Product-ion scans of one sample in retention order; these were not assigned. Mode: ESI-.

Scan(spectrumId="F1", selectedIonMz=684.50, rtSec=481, peak_mz=np.array([126.90, 238.75, 286.74, 160.84]), intensity=np.array([100, 4, 3, 2]))

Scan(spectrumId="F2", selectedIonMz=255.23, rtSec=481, peak_mz=np.array([255.24]), intensity=np.array([100]))

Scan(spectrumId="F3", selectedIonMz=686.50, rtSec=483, peak_mz=np.array([126.91, 288.74, 286.74, 240.75]), intensity=np.array([100, 4, 4, 3]))

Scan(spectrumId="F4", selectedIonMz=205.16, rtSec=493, peak_mz=np.array([205.16, 189.13]), intensity=np.array([100, 3]))

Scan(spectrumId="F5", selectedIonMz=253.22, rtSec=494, peak_mz=np.array([253.22, 206.16]), intensity=np.array([100, 10]))

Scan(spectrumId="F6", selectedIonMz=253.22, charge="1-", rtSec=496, peak_mz=np.array([253.22, 206.16]), intensity=np.array([100, 10]))

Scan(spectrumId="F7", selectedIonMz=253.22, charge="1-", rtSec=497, peak_mz=np.array([253.22, 206.16, 253.19]), intensity=np.array([100, 16, 8]))

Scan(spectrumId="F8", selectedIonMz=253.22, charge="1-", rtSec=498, peak_mz=np.array([253.22, 206.16]), intensity=np.array([100, 7]))

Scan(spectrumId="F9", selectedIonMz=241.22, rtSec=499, peak_mz=np.array([241.22, 241.21]), intensity=np.array([100, 52]))

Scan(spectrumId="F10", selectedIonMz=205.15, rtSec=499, peak_mz=np.array([205.16, 189.13, 190.13, 149.09]), intensity=np.array([100, 1, 1, 1]))

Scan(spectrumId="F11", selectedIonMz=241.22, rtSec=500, peak_mz=np.array([241.22]), intensity=np.array([100]))

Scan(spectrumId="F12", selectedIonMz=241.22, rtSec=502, peak_mz=np.array([241.22, 156.94]), intensity=np.array([100, 12]))

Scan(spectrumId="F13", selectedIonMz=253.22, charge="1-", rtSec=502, peak_mz=np.array([253.22]), intensity=np.array([100]))

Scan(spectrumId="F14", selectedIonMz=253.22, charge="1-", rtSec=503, peak_mz=np.array([253.22, 235.21]), intensity=np.array([100, 11]))

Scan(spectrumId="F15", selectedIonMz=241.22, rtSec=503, peak_mz=np.array([241.22, 224.05]), intensity=np.array([100, 10]))

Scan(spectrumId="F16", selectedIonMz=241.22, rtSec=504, peak_mz=np.array([241.22, 112.99]), intensity=np.array([100, 18]))

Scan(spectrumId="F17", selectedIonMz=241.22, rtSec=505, peak_mz=np.array([241.22]), intensity=np.array([100]))

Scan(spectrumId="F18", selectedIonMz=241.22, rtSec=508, peak_mz=np.array([241.22, 223.21]), intensity=np.array([100, 6]))

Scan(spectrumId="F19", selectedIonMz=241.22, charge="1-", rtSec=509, peak_mz=np.array([241.22]), intensity=np.array([100]))

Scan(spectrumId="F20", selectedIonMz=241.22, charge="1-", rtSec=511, peak_mz=np.array([241.22, 239.89]), intensity=np.array([100, 5]))

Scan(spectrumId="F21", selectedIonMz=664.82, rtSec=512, peak_mz=np.array([126.91, 504.98, 502.98, 664.82, 242.79]), intensity=np.array([100, 31, 24, 24, 21]))

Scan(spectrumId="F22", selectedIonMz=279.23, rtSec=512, peak_mz=np.array([279.23]), intensity=np.array([100]))

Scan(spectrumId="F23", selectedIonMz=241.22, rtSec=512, peak_mz=np.array([241.22]), intensity=np.array([100]))

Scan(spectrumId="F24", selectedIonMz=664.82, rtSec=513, peak_mz=np.array([126.91, 664.83, 504.99]), intensity=np.array([100, 41, 36]))

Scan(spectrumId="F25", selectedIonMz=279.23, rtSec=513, peak_mz=np.array([279.23]), intensity=np.array([100]))

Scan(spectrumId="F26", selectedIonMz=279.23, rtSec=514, peak_mz=np.array([279.23, 279.21]), intensity=np.array([100, 15]))

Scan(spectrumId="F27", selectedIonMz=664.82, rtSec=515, peak_mz=np.array([126.91, 664.82, 582.90, 506.99, 662.83, 126.67, 504.99]), intensity=np.array([100, 55, 47, 43, 36, 35, 29]))

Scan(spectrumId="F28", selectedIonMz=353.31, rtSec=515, peak_mz=np.array([353.31, 335.30]), intensity=np.array([100, 18]))

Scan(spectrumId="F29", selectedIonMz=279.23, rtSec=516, peak_mz=np.array([279.23]), intensity=np.array([100]))

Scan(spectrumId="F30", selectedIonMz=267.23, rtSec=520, peak_mz=np.array([267.23, 206.16]), intensity=np.array([100, 89]))

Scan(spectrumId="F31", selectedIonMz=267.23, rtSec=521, peak_mz=np.array([267.23]), intensity=np.array([100]))

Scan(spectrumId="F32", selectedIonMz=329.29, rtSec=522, peak_mz=np.array([329.29, 313.26]), intensity=np.array([100, 9]))

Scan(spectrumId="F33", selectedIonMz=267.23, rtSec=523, peak_mz=np.array([267.23, 206.16]), intensity=np.array([100, 52]))

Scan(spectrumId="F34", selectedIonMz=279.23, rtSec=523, peak_mz=np.array([279.23]), intensity=np.array([100]))

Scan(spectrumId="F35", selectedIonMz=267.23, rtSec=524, peak_mz=np.array([267.24, 206.16]), intensity=np.array([100, 17]))

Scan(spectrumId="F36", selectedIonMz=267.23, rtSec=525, peak_mz=np.array([267.23, 206.16]), intensity=np.array([100, 65]))

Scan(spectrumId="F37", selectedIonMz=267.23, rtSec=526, peak_mz=np.array([267.23, 206.16]), intensity=np.array([100, 39]))

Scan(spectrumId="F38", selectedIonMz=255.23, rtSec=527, peak_mz=np.array([255.23]), intensity=np.array([100]))

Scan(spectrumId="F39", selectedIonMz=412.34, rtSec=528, peak_mz=np.array([351.28]), intensity=np.array([100]))

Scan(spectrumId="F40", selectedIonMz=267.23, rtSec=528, peak_mz=np.array([267.23, 189.40]), intensity=np.array([100, 19]))

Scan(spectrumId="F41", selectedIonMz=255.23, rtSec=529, peak_mz=np.array([255.24]), intensity=np.array([100]))

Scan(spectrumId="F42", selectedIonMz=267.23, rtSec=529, peak_mz=np.array([267.23]), intensity=np.array([100]))

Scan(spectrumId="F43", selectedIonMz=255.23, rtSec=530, peak_mz=np.array([255.23]), intensity=np.array([100]))

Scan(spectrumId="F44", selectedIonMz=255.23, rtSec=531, peak_mz=np.array([255.23]), intensity=np.array([100]))

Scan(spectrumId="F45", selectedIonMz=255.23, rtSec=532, peak_mz=np.array([255.23]), intensity=np.array([100]))

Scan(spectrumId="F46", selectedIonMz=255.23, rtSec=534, peak_mz=np.array([255.23, 228.07]), intensity=np.array([100, 20]))

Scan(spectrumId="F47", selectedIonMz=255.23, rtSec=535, peak_mz=np.array([255.23]), intensity=np.array([100]))

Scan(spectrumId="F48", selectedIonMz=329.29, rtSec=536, peak_mz=np.array([329.29, 311.28, 313.26, 313.27]), intensity=np.array([100, 13, 6, 4]))

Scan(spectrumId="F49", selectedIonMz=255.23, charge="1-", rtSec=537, peak_mz=np.array([255.23, 237.22]), intensity=np.array([100, 1]))

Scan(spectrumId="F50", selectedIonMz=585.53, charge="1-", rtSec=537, peak_mz=np.array([255.23, 256.24]), intensity=np.array([100, 14]))

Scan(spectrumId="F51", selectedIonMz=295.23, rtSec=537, peak_mz=np.array([255.24]), intensity=np.array([100]))

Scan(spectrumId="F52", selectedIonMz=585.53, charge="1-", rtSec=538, peak_mz=np.array([255.23, 256.24]), intensity=np.array([100, 15]))

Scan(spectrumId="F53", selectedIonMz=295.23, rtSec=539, peak_mz=np.array([255.24]), intensity=np.array([100]))

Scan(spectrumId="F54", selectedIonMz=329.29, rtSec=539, peak_mz=np.array([329.29, 311.28, 313.26, 208.18, 312.28]), intensity=np.array([100, 12, 9, 3, 3]))

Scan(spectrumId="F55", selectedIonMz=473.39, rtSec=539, peak_mz=np.array([473.39, 219.09]), intensity=np.array([100, 15]))

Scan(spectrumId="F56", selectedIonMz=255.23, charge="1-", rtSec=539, peak_mz=np.array([255.23, 237.22, 255.20]), intensity=np.array([100, 1, 1]))

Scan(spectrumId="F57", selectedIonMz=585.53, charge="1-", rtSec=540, peak_mz=np.array([255.23, 256.24]), intensity=np.array([100, 16]))

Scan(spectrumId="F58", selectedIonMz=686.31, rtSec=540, peak_mz=np.array([126.90, 686.49]), intensity=np.array([100, 48]))

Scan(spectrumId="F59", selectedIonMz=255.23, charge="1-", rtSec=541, peak_mz=np.array([255.23, 237.22]), intensity=np.array([100, 1]))

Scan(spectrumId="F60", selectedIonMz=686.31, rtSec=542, peak_mz=np.array([126.90, 160.84, 312.29, 255.23]), intensity=np.array([100, 55, 47, 45]))

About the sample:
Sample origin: Asparagopsis taxiformis
MS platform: Bruker timsTOF
Time: Summer
Sampling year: 2023
Material: gametophyte thalli
This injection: sample source: sample; chromatography: Reversed phase; Phenomenex Kinetex C18 (50 x 2.1mm,1.7um)
Study: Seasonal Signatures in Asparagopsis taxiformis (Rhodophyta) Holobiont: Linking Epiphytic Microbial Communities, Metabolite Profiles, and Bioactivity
